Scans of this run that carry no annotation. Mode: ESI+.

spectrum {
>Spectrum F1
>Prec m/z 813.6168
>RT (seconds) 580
mz,height
813.6153,0.029
811.5961,0.045
810.5918,0.151
809.5854,0.053
757.5137,0.043
751.5161,0.081
750.5140,0.044
627.5245,0.059
626.5200,0.055
605.5450,0.030
604.5352,0.032
185.0760,0.066
184.0724,1.000
146.9811,0.143
}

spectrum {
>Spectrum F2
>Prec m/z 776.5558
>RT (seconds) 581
mz,height
723.4926,0.081
722.4823,0.196
721.4768,0.706
599.5002,0.091
598.4901,0.188
597.4852,0.733
577.5157,0.062
576.5106,0.073
575.5039,0.288
385.2710,0.153
184.0724,0.372
164.9913,0.062
146.9812,1.000
86.0982,0.111
}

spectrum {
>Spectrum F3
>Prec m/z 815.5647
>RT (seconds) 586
mz,height
815.5634,0.404
813.6149,0.037
813.5315,0.027
812.6150,0.055
812.5220,0.042
759.5294,0.048
758.5132,0.022
757.5146,0.067
755.4986,0.029
627.5370,0.023
185.0761,0.053
184.0727,1.000
146.9813,0.089
86.0982,0.021
}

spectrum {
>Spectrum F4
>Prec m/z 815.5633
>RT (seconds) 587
mz,height
815.5627,0.424
813.6156,0.052
813.5280,0.033
812.6152,0.053
812.5166,0.051
759.5296,0.058
758.5199,0.032
757.5128,0.064
755.4985,0.042
627.5370,0.027
185.0762,0.068
184.0723,1.000
146.9816,0.110
86.0975,0.040
}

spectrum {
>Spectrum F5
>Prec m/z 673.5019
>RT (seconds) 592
mz,height
673.5018,1.000
671.4841,0.136
671.4294,0.035
391.2481,0.030
339.2918,0.029
335.2174,0.088
333.2063,0.024
184.0693,0.044
119.0838,0.028
}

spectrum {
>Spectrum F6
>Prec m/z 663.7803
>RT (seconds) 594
mz,height
663.7789,1.000
661.4935,0.097
661.4539,0.095
660.4310,0.079
311.2882,0.075
226.9523,0.062
}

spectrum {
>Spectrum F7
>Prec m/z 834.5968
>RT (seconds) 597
mz,height
834.5967,0.656
832.5852,0.562
776.5255,0.150
775.5243,0.284
774.5153,0.191
773.5105,0.312
652.5392,0.363
651.5325,0.721
650.5196,0.209
649.5175,0.411
629.5530,0.147
184.0719,0.409
146.9816,1.000
86.0978,0.170
}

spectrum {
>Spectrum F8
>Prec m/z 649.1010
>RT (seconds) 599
mz,height
649.1023,1.000
647.4759,0.112
646.5423,0.047
646.4830,0.087
645.4695,0.115
317.2057,0.075
}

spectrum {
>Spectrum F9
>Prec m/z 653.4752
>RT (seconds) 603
mz,height
653.4763,1.000
373.2338,0.056
317.2136,0.117
311.2926,0.052
297.2435,0.061
283.2655,0.107
}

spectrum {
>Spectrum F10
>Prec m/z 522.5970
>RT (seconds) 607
mz,height
522.5977,1.000
520.5837,0.090
270.3127,0.038
252.8727,0.047
184.0727,0.032
}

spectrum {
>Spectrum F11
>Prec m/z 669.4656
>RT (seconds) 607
mz,height
669.4662,1.000
667.9478,0.052
311.2900,0.124
226.9501,0.078
158.9639,0.069
}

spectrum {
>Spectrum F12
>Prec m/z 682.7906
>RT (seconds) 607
mz,height
682.7905,1.000
680.5735,0.084
680.4423,0.091
679.4592,0.102
389.2525,0.050
323.2566,0.050
311.2946,0.168
297.2737,0.099
283.2637,0.164
}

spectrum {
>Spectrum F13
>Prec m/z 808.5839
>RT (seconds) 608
mz,height
808.5818,0.730
806.5675,0.473
750.5146,0.184
749.5096,0.456
747.4933,0.261
627.5281,0.096
626.5205,0.174
625.5167,0.395
624.5057,0.138
623.5012,0.259
603.5364,0.164
601.5193,0.102
184.0722,0.561
146.9809,1.000
}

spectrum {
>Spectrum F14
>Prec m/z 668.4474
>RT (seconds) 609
mz,height
668.4509,1.000
439.7777,0.043
311.2927,0.090
297.2414,0.044
226.9512,0.134
}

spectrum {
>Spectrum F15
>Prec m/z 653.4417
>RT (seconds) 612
mz,height
653.4391,1.000
311.2954,0.088
297.2385,0.073
283.2608,0.072
255.2280,0.059
}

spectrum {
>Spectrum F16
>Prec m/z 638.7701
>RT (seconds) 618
mz,height
638.7648,1.000
635.4174,0.078
}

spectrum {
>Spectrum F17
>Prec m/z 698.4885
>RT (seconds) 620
mz,height
698.4848,0.442
696.7847,0.034
696.6476,0.274
695.4696,0.022
682.9633,0.024
313.2953,0.024
312.2982,0.211
311.2935,1.000
226.9484,0.032
149.0008,0.026
119.0853,0.061
}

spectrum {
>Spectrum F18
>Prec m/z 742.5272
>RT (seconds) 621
mz,height
742.5260,0.814
618.5430,0.102
604.5438,0.142
603.5352,0.370
380.3151,0.111
368.3505,0.138
341.3203,0.104
340.3193,0.394
312.2944,0.148
311.2937,0.369
284.2651,0.204
283.2628,1.000
255.2315,0.380
184.0717,0.307
}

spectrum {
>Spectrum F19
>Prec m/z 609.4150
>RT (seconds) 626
mz,height
609.4133,1.000
606.4323,0.055
254.2374,0.036
129.9858,0.069
}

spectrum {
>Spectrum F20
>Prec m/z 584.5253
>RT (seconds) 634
mz,height
584.5255,0.284
312.2978,0.053
311.2949,0.184
284.2662,0.044
283.2631,0.151
257.2335,0.048
256.2326,0.126
255.2300,1.000
228.2043,0.033
227.1997,0.179
226.9496,0.039
199.1686,0.236
158.9618,0.035
90.9777,0.029
}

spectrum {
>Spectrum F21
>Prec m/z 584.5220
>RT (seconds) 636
mz,height
584.5214,0.180
558.0276,0.034
312.2953,0.066
311.2937,0.246
284.2620,0.030
283.2623,0.236
256.2344,0.166
255.2305,1.000
255.1921,0.037
228.2022,0.049
227.1987,0.240
200.1707,0.040
199.1674,0.229
158.9633,0.043
}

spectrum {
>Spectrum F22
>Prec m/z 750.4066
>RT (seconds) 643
mz,height
747.4939,0.025
713.3868,0.040
712.3857,0.153
711.3817,0.519
710.3839,0.557
709.3795,1.000
709.2839,0.043
392.2917,0.020
385.2741,0.055
361.2733,0.094
226.9478,0.021
216.9228,0.022
184.0714,0.066
}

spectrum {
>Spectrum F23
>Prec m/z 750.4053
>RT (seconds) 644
mz,height
750.4025,0.039
712.3818,0.179
711.3813,0.459
710.3833,0.447
710.3179,0.031
709.3804,1.000
385.2702,0.033
361.2734,0.047
184.0724,0.028
}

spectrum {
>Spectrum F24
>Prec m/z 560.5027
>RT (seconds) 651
mz,height
560.5018,1.000
218.9173,0.027
}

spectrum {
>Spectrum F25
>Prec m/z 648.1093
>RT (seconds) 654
mz,height
648.1089,1.000
645.4918,0.055
}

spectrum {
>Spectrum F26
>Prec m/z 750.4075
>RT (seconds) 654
mz,height
726.4949,0.074
726.1622,0.031
713.3903,0.035
712.3845,0.198
711.3799,0.525
710.3847,0.392
709.3807,1.000
607.5139,0.037
386.2806,0.066
385.2715,0.240
361.2750,0.064
311.2940,0.037
279.2695,0.038
226.9490,0.038
}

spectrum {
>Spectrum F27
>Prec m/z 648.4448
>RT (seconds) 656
mz,height
648.4440,1.000
630.6197,0.052
226.9514,0.047
}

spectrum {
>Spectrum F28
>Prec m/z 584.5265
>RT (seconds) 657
mz,height
584.5270,0.267
312.2985,0.060
311.2946,0.210
284.2647,0.039
283.2618,0.187
256.2336,0.160
255.2308,1.000
228.2028,0.042
227.1991,0.221
200.1717,0.033
199.1673,0.210
}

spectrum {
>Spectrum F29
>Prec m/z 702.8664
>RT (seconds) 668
mz,height
682.8101,0.078
682.4786,0.090
682.1276,0.081
561.5135,0.046
430.9117,0.076
362.9244,0.120
339.2939,0.161
313.2772,0.054
294.9355,0.059
265.9631,0.085
226.9502,1.000
158.9638,0.282
129.9863,0.046
90.9775,0.049
}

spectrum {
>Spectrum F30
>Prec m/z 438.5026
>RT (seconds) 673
mz,height
438.5034,1.000
129.9874,0.040
}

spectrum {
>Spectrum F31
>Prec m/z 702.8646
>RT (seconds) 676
mz,height
682.4797,0.058
430.9136,0.044
362.9262,0.157
340.2945,0.055
339.2890,0.181
313.2760,0.049
294.9393,0.048
265.9594,0.063
227.9497,0.046
226.9509,1.000
158.9638,0.249
90.9783,0.072
}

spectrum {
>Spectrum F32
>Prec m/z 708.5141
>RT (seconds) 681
mz,height
665.4591,0.085
664.4543,0.385
663.4550,0.701
663.3570,0.059
609.4021,0.113
608.3929,0.407
607.3919,0.879
553.3035,0.046
552.3340,0.357
551.3290,1.000
496.2695,0.175
495.2654,0.614
439.1992,0.142
265.9591,0.047
}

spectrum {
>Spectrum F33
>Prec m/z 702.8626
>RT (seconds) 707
mz,height
700.6522,0.026
430.9140,0.043
362.9229,0.175
339.2848,0.038
313.2809,0.035
294.9389,0.074
265.9606,0.059
227.9541,0.039
226.9513,1.000
158.9630,0.224
}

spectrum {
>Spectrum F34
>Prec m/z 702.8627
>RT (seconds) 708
mz,height
430.9139,0.092
362.9240,0.147
339.2855,0.068
313.3114,0.029
313.2721,0.024
294.9336,0.054
265.9578,0.040
227.9545,0.054
226.9515,1.000
158.9639,0.340
129.9864,0.038
90.9775,0.067
}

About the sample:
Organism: Mus musculus
MS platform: impact
Preparation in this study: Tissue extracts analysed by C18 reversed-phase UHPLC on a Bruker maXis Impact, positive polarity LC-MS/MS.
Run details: material: uterus; method: C18 RP-UHPLC positive maXis Impact; treatment: Candida colonization
MassIVE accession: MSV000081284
